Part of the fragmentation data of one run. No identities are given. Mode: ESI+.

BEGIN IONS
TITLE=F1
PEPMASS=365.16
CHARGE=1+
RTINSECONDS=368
107.0854 37
135.0804 37
241.1223 32
255.1375 34
259.1323 34
283.1328 33
301.1429 56
301.1791 37
319.1534 42
329.1376 42
329.1746 54
347.1481 64
347.1859 51
365.1576 100
END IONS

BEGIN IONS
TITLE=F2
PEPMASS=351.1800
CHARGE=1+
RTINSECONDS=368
107.0855 32
109.0647 28
157.1010 29
159.1166 30
203.1063 29
269.1535 34
287.1281 37
287.1639 60
305.1377 40
305.1742 30
315.1585 51
333.1322 39
333.1700 69
351.1792 100
END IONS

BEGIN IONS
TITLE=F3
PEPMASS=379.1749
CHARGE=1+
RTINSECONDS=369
109.0646 22
157.1014 25
173.0963 21
241.1221 21
255.1378 26
269.1534 33
287.1638 22
297.1483 34
301.1432 26
315.1588 56
333.1698 35
343.1540 44
361.1645 58
379.1737 100
END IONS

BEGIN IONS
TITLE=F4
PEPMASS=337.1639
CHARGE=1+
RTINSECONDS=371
93.0698 29
109.0649 30
159.1166 28
213.1271 30
217.1224 28
231.1378 42
245.1536 31
255.1379 35
259.1328 33
273.1485 62
291.1585 44
301.1428 56
319.1537 84
337.1636 100
END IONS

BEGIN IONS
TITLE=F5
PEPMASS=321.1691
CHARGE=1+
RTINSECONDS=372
119.0854 22
145.1010 24
173.0959 25
175.1117 22
187.1118 23
215.1434 23
243.1373 23
257.1535 50
261.1483 33
275.1277 22
275.1641 35
285.1482 37
303.1586 73
321.1688 100
END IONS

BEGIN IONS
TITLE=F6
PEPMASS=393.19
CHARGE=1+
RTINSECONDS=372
107.0853 23
145.1010 21
147.0806 21
171.1165 22
173.0957 21
255.1370 21
311.1642 34
315.1600 22
329.1753 37
347.1494 22
357.1696 42
375.1430 33
375.1812 41
393.1900 100
END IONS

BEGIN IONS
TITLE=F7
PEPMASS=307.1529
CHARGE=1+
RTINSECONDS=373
103.0387 19
119.0854 10
145.1009 11
155.1064 10
159.1165 10
173.0959 10
201.1274 12
243.1377 15
261.1478 16
271.1319 11
271.1689 11
289.1424 23
289.1792 16
307.1512 100
END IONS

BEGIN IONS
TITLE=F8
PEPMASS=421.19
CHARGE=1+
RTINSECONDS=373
107.0854 49
109.0647 48
119.0854 43
133.1012 44
135.0804 45
143.0853 48
161.1284 100
189.0911 53
311.1634 42
339.1586 55
357.1693 65
385.1578 48
385.2091 45
403.1695 89
END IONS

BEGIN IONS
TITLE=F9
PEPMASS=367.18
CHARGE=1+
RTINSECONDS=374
107.0854 51
109.0646 58
117.0909 76
119.0854 51
135.0806 51
159.1167 65
201.1271 55
243.1376 64
257.1534 68
285.1482 75
303.1585 95
321.1703 57
331.1532 100
349.1642 95
END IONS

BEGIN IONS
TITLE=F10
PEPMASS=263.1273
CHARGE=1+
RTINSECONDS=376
105.0698 31
121.0647 23
133.0647 18
135.0802 34
151.0753 63
171.1167 17
175.1115 30
189.1271 33
199.1116 21
203.1063 21
217.1221 100
235.1323 25
245.1156 24
263.1274 72
END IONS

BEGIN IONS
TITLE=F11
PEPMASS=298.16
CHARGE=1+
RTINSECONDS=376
121.0647 5
135.0802 6
151.0752 14
179.0699 4
189.1272 6
193.1222 4
217.1222 35
235.1326 17
263.1273 48
281.1378 100
END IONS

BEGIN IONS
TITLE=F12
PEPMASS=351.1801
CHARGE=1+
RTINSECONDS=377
145.1011 44
159.1169 41
245.1528 38
259.1323 38
269.1534 45
273.1481 39
287.1277 46
287.1638 72
305.1374 42
305.1742 49
315.1586 77
333.1320 47
333.1695 100
351.1795 100
END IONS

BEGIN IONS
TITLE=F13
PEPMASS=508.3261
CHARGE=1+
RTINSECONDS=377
81.0700 2
93.0698 4
95.0853 2
109.0649 2
110.0963 56
135.0806 2
416.3152 4
434.3260 11
454.2933 2
472.3056 15
490.3159 54
508.3271 100
END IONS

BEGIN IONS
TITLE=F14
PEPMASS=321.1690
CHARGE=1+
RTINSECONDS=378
107.0854 24
137.0960 36
145.1011 26
171.1168 24
173.0960 25
215.1427 27
243.1376 35
257.1536 40
261.1482 38
275.1639 37
285.1483 38
303.1226 24
303.1586 77
321.1692 100
END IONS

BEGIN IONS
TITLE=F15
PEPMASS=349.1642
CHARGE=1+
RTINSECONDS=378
107.0855 22
135.0804 22
145.1012 26
157.1014 22
187.1113 23
243.1377 30
257.1532 26
285.1481 58
303.1585 47
313.1427 42
313.1790 27
331.1541 65
331.1909 31
349.1634 100
END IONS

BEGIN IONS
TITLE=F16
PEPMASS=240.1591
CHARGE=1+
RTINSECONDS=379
83.0492 16
93.0698 10
95.0854 10
111.0803 19
121.0647 9
123.0803 15
139.0753 28
149.0596 19
167.0702 10
177.1273 15
205.1222 39
208.1333 15
223.1328 100
240.1581 26
END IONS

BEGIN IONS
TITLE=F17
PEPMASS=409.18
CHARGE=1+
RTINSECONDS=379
93.0698 39
107.0853 49
109.0648 40
123.0803 45
135.0806 51
145.1014 39
149.0964 41
215.1063 41
285.1480 43
327.1584 57
345.1696 62
373.1614 64
391.1716 73
409.1825 100
END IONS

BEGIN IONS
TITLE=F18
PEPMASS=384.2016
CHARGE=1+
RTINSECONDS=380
215.1664 36
257.1532 18
261.1477 17
275.1627 17
285.1477 37
289.1425 22
303.1580 52
307.1528 24
321.1684 40
331.1524 57
335.1479 18
349.1265 19
349.1634 100
367.1742 56
END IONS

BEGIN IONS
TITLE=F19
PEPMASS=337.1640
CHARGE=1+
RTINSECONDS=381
107.0854 29
157.1011 29
217.1223 29
231.1377 36
245.1532 40
255.1377 30
259.1325 31
273.1483 70
291.1586 47
301.1429 52
301.1795 29
319.1534 98
319.1899 32
337.1641 100
END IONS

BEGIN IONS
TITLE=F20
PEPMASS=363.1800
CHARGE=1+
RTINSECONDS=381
107.0853 17
171.1167 18
239.1428 17
257.1529 20
271.1688 20
281.1532 22
285.1481 19
299.1633 44
303.1589 19
317.1748 26
327.1585 34
345.1317 22
345.1697 51
363.1800 100
END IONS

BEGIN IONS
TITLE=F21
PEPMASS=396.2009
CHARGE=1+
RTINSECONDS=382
110.0964 63
255.1380 13
269.1532 27
271.1689 12
287.1638 18
297.1480 21
301.1422 14
315.1583 42
333.1691 43
343.1537 36
361.1642 100
378.2999 14
379.1756 62
396.2053 18
END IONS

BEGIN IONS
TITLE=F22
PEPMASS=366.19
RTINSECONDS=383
243.1384 17
257.1536 25
271.1328 16
285.1482 45
289.1426 19
303.1580 54
313.1426 34
313.1792 20
331.1535 94
331.1902 29
348.1830 21
349.1642 100
349.2013 17
366.1913 45
END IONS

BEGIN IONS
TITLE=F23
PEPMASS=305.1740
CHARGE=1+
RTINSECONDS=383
99.0440 23
135.0803 33
171.1167 28
177.0903 23
199.1114 56
215.1064 38
243.1375 100
245.1528 27
259.1313 24
259.1689 28
269.1532 26
287.1292 33
287.1640 64
305.1750 76
END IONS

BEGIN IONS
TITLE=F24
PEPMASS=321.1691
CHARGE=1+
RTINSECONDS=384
107.0854 25
135.0804 23
159.1168 25
173.0961 23
175.1118 23
215.1436 26
243.1375 32
257.1532 47
261.1477 59
275.1639 37
285.1484 41
303.1587 91
312.2064 23
321.1689 100
END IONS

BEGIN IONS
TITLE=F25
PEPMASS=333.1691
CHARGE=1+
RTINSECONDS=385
107.0856 16
109.0648 16
145.1009 18
157.1010 20
159.1170 16
161.0962 16
171.1169 18
241.1214 16
241.1588 17
269.1534 34
287.1638 29
297.1479 26
315.1586 51
333.1690 100
END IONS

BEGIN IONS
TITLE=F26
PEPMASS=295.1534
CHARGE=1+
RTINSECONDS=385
107.0854 29
109.0648 37
161.0959 30
171.1167 31
175.1117 32
189.1272 43
203.1063 33
217.1222 41
231.1380 69
235.1326 36
249.1480 55
259.1325 42
277.1429 96
295.1542 100
END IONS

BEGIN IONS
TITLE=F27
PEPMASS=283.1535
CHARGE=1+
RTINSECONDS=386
107.0855 67
113.0597 48
145.1010 40
155.1066 50
159.1167 40
163.1116 43
181.0860 97
205.1221 61
219.1378 50
223.1317 82
225.1116 40
247.1322 66
265.1432 100
283.1522 47
END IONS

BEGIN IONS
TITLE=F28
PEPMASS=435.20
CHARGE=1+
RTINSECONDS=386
81.0701 32
93.0698 34
95.0491 36
107.0853 34
109.0648 36
119.0855 34
121.0647 31
133.1012 33
135.0805 35
353.1753 38
371.1855 48
399.1772 44
417.1930 59
435.2033 100
END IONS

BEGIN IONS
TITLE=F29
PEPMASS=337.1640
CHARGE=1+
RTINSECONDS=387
107.0854 25
145.1011 24
157.1011 24
171.1167 23
231.1377 29
245.1534 28
255.1381 29
259.1323 23
273.1483 48
291.1582 32
301.1428 37
301.1794 22
319.1534 69
337.1635 100
END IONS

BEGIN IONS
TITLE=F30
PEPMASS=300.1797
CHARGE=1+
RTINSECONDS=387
97.0647 9
107.0853 8
113.0596 9
113.0960 17
155.1065 59
181.0858 24
181.1218 10
205.1223 9
207.1012 10
223.1328 34
225.1120 22
247.1327 11
265.1429 43
283.1534 100
END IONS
